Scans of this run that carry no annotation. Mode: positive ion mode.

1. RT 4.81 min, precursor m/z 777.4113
363.2144(30), 364.2180(7), 437.1937(100), 438.1971(27), 439.1986(4), 467.1891(2), 777.4034(15)

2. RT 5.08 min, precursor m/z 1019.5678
195.0030(29), 311.2574(4), 335.2578(3), 505.2539(9), 506.2574(2), 537.3035(100), 538.3067(33), 539.3087(4)

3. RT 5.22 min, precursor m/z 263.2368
79.0545(26), 81.0701(98), 91.0543(32), 93.0700(40), 95.0856(100), 105.0699(27), 107.0856(32), 109.1013(67), 119.0857(35), 121.1013(41), 123.1169(39), 133.1013(40), 245.2262(45), 263.2408(77)

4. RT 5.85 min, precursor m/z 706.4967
327.0776(11), 383.1408(32), 384.1441(6), 439.2031(54), 440.2065(12), 495.2658(100), 496.2689(28), 497.2716(3), 551.3282(54), 552.3315(16), 607.3911(56), 608.3945(19), 663.4537(38), 664.4570(14)

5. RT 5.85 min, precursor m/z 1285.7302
177.0547(7), 459.2274(4), 495.2754(3), 535.2802(4), 545.1777(3), 545.2543(77), 546.2578(26), 573.2510(17), 574.2526(6), 605.2759(51), 606.2797(18), 623.2866(100), 624.2895(35), 625.2920(4)

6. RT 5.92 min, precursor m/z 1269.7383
461.2326(3), 547.2704(18), 548.2734(6), 607.2919(100), 608.2948(40), 609.2979(4)

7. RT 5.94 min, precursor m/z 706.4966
327.0775(9), 383.1408(26), 384.1441(5), 439.2033(50), 440.2069(12), 495.2659(100), 496.2691(27), 497.2722(3), 551.3284(51), 552.3318(17), 607.3912(54), 608.3945(21), 663.4538(35), 664.4571(12)

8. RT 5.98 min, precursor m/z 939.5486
497.1815(31), 498.1841(22), 524.1783(14), 556.1962(79), 557.1979(79), 558.1984(42), 597.2125(17), 598.2132(13), 629.2243(100), 630.2271(97), 631.2241(45), 661.2516(46), 662.2551(45), 663.2477(33)

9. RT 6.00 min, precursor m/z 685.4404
83.0857(4), 97.1012(4), 168.0655(6), 255.0763(8), 269.0916(8), 297.0864(9), 315.0969(38), 316.1005(8), 325.0815(3), 343.0925(11), 357.1081(3), 375.1189(100), 376.1220(22), 685.4377(2)

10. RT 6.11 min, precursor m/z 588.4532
81.0700(5), 95.0856(5), 119.0857(4), 121.0647(5), 139.0754(8), 149.0597(9), 167.0704(10), 177.0547(6), 185.0811(7), 195.0653(14), 213.0759(100), 214.0791(13), 269.1381(8), 275.2002(9)

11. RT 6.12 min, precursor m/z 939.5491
497.1818(16), 498.1845(8), 527.2058(8), 556.1959(72), 557.1980(36), 558.1962(13), 569.2045(10), 597.1978(9), 629.2250(100), 630.2278(59), 631.2266(20), 661.2516(49), 662.2538(29), 663.2513(10)

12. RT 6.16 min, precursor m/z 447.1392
194.0447(40), 194.0843(22), 204.0295(43), 293.0961(12), 295.0757(29), 319.0750(12), 321.0900(20), 327.1023(13), 337.0847(14), 339.1013(13), 341.0769(100), 355.0990(42), 383.0945(33), 397.1117(31)

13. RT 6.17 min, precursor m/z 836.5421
81.0706(7), 95.0866(6), 97.1022(7), 261.2255(6), 335.2614(9), 343.1344(19), 403.1502(100), 404.1615(19), 416.1659(9), 462.1658(56), 463.1781(17), 494.1919(65), 495.2037(26), 526.2256(6)

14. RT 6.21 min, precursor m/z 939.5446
513.1759(16), 514.1795(14), 525.2151(36), 526.2166(29), 527.2124(18), 555.1877(21), 556.1937(52), 557.1949(28), 601.2299(96), 602.2326(100), 603.2311(56), 629.2242(51), 630.2261(31), 661.2499(22)

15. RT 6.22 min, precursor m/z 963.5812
117.0923(15), 559.2430(12), 581.2411(31), 585.2271(15), 593.2501(17), 599.2540(18), 603.2255(26), 635.2499(67), 636.2536(33), 653.2609(100), 654.2657(46), 685.2903(29), 859.5518(13), 931.5770(13)

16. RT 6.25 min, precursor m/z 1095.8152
312.2006(6), 322.1848(7), 340.1903(21), 341.1994(8), 350.1822(9), 358.2031(14), 368.1865(21), 386.1967(24), 404.2061(16), 414.1910(16), 432.2019(100), 433.2054(20), 450.2123(56), 451.2165(14)

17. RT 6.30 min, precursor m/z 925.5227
107.0864(5), 497.1894(14), 553.2252(5), 556.1954(92), 557.1964(43), 558.2047(6), 569.2131(11), 570.2225(6), 571.2391(14), 605.2303(6), 629.2242(100), 630.2271(56), 631.2256(21), 647.2463(11)

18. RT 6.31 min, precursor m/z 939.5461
513.1771(17), 514.1792(15), 525.2150(33), 526.2164(29), 527.2119(17), 555.1881(21), 556.1936(45), 557.1951(24), 601.2299(100), 602.2327(98), 603.2311(55), 629.2245(52), 630.2265(28), 661.2500(22)

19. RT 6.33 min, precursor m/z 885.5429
475.2139(9), 519.2386(13), 531.2472(5), 533.2650(6), 547.2343(74), 548.2375(32), 549.2520(11), 579.2580(11), 591.2587(10), 593.2855(7), 606.2522(10), 607.2556(100), 608.2605(47), 609.2682(15)

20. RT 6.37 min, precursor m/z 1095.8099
322.1800(22), 340.1911(32), 350.1750(23), 358.2022(20), 368.1859(40), 386.1970(38), 387.2035(10), 396.1804(11), 404.2063(25), 414.1911(28), 432.2019(100), 433.2052(27), 450.2122(98), 451.2161(24)

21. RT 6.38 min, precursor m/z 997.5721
162.0573(21), 208.0991(7), 225.1041(6), 253.0974(43), 253.1333(30), 281.1281(100), 282.1306(15), 297.1278(9), 299.1382(23), 404.2141(7), 435.1927(9), 637.2321(6), 655.2347(7), 686.2667(7)

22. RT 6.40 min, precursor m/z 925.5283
497.1813(25), 556.1971(100), 557.1986(52), 558.1971(19), 587.2217(12), 597.2031(14), 614.1961(27), 615.1996(24), 629.2247(89), 630.2286(56), 631.2245(23), 646.2228(18), 647.2290(27), 648.2468(11)

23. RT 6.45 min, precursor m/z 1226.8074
203.1067(15), 217.1589(3), 219.1019(2), 219.1746(8), 259.1691(100), 260.1725(17)

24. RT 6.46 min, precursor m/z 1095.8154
322.1797(22), 340.1906(37), 350.1751(16), 358.2017(17), 368.1861(49), 386.1964(40), 387.1988(13), 396.1788(13), 404.2058(23), 414.1911(29), 432.2022(100), 433.2055(34), 450.2123(91), 451.2162(19)

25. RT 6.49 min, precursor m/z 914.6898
117.0921(8), 219.1019(16), 247.0963(28), 248.1045(8), 265.1074(16), 275.0959(14), 293.1015(43), 294.1093(8), 311.1122(100), 312.1152(17), 313.2791(9), 423.2449(8), 447.3562(8), 637.2269(4)

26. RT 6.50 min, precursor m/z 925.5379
497.1936(18), 498.1952(8), 528.2117(4), 556.1960(100), 557.1977(50), 558.2095(13), 569.2181(10), 573.2067(4), 597.2154(8), 605.2368(7), 629.2250(89), 630.2283(56), 631.2271(17), 647.2402(15)

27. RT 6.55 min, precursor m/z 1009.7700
286.1794(5), 296.1637(13), 314.1743(23), 324.1592(11), 332.1852(13), 342.1702(24), 360.1804(15), 370.1656(15), 378.1908(7), 388.1755(29), 389.1861(6), 406.1861(100), 407.1898(24), 424.1959(6)

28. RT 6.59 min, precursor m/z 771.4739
102.0678(3), 117.0910(4), 124.0822(3), 315.0596(3), 333.0714(100), 334.0746(20), 347.0872(11), 365.0981(43), 366.1009(9), 379.1142(12), 380.1170(2), 429.1288(10), 430.1322(3), 461.1556(3)

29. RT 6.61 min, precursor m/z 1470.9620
497.1913(5), 498.1926(5), 524.1780(5), 556.1966(67), 557.1991(44), 558.2094(19), 597.2087(7), 598.2138(7), 629.2243(100), 630.2279(68), 631.2258(31), 661.2516(54), 662.2560(31), 663.2621(20)

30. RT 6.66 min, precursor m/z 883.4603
87.0446(4), 117.0923(8), 124.0820(4), 175.1352(4), 198.9672(3), 270.9867(24), 288.9985(4), 323.1949(17), 329.0275(39), 547.2465(12), 605.2366(94), 606.2402(33), 607.2574(20), 883.4615(100)

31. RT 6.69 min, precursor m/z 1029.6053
108.0820(6), 162.0549(21), 194.0844(5), 225.1024(8), 253.1012(45), 253.1373(23), 254.0996(8), 281.0996(5), 281.1280(100), 282.1312(19), 284.1192(5), 299.1385(30), 300.1471(7), 669.2659(5)

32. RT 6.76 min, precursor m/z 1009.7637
296.1640(16), 314.1747(18), 324.1591(13), 332.1854(6), 342.1700(19), 343.1758(5), 360.1804(13), 370.1655(14), 378.1978(5), 388.1755(32), 389.1785(7), 406.1862(100), 407.1896(22), 424.1958(10)

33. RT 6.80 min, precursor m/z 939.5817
405.1364(15), 497.1818(23), 498.1841(14), 556.1954(100), 557.1978(53), 558.1964(18), 629.2246(97), 630.2275(58), 631.2253(19), 659.3604(17), 661.2516(43), 662.2541(24), 683.3609(30), 684.3640(14)

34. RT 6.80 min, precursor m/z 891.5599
243.1128(7), 287.1381(7), 295.1064(8), 327.1346(7), 535.2319(15), 536.2396(7), 539.2484(10), 553.2445(48), 554.2471(19), 581.2397(100), 582.2431(46), 612.2549(12), 613.2657(62), 614.2700(25)

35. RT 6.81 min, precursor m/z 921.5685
288.1596(45), 316.1543(43), 334.1650(51), 360.1444(65), 362.1595(62), 380.1699(100), 497.2548(58), 581.2407(60), 582.2426(37), 583.2557(61), 625.2635(45), 642.2690(58), 643.2739(61), 644.2878(30)

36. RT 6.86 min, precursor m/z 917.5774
311.1103(12), 563.2680(27), 577.2089(37), 581.2386(15), 589.2445(88), 590.2481(42), 591.2253(18), 592.2310(22), 607.2563(100), 608.2602(40), 625.2690(13), 641.2594(16), 885.5530(37), 886.5587(27)

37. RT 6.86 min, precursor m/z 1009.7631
296.1639(18), 314.1743(20), 324.1591(10), 332.1850(6), 342.1708(23), 343.1746(6), 360.1818(15), 370.1645(12), 388.1756(29), 389.1780(6), 406.1863(100), 407.1902(24), 424.1958(13), 669.2575(8)

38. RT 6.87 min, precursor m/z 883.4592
89.0605(4), 117.0920(5), 177.0571(10), 198.9676(6), 270.9856(21), 289.0009(3), 323.2017(8), 329.0272(33), 330.0355(3), 533.2641(3), 605.2372(74), 606.2406(21), 607.2513(12), 883.4609(100)

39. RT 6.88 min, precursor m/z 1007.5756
314.1744(27), 342.1692(27), 370.1664(18), 388.1754(32), 404.1697(31), 406.1862(100), 556.1935(38), 557.2101(18), 629.2250(34), 630.2271(22), 661.2553(17), 683.3596(21), 939.5992(83), 940.6045(61)

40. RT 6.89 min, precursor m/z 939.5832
405.1370(13), 497.1813(20), 556.1957(81), 557.1976(43), 558.1960(15), 570.2180(12), 585.2482(18), 629.2258(100), 630.2281(59), 631.2269(18), 659.3611(17), 661.2565(62), 662.2581(35), 683.3612(30)

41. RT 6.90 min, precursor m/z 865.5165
81.0702(8), 390.1812(7), 459.2176(12), 460.2243(13), 461.2305(10), 492.2591(5), 533.2546(99), 534.2581(43), 592.2681(30), 593.2751(100), 594.2790(40), 595.2906(4), 638.4944(5), 865.5218(36)

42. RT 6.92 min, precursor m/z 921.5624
272.1689(33), 288.1596(30), 316.1538(46), 360.1446(62), 362.1599(70), 378.1550(47), 380.1697(100), 535.2355(55), 569.2153(69), 581.2393(30), 583.2567(46), 595.2559(45), 642.2657(32), 643.2756(48)

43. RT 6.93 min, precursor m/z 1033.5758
95.0866(13), 134.9818(46), 347.1007(7), 347.2242(13), 405.1434(14), 595.4789(19), 596.4728(33), 597.4874(22), 681.3600(16), 708.4673(24), 709.4777(8), 965.6164(100), 966.6193(51), 967.6426(13)

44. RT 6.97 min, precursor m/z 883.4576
102.0685(4), 117.0924(3), 198.9665(3), 270.9856(25), 289.0002(4), 323.2012(12), 329.0277(43), 547.2445(4), 593.2786(4), 605.2363(87), 606.2418(23), 607.2510(21), 814.5287(3), 883.4603(100)

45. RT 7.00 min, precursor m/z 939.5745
497.1815(20), 524.1672(9), 556.1957(97), 557.1981(53), 558.1972(15), 569.2037(10), 597.1988(10), 629.2248(100), 630.2274(58), 631.2263(18), 659.3614(9), 661.2516(44), 662.2535(26), 683.3608(16)

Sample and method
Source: Zea mays
Acquired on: Q-Exactive
Preparation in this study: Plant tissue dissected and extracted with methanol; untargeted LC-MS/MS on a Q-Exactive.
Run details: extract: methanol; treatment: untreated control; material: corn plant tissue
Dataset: Corn-Bacillus Interaction V
MassIVE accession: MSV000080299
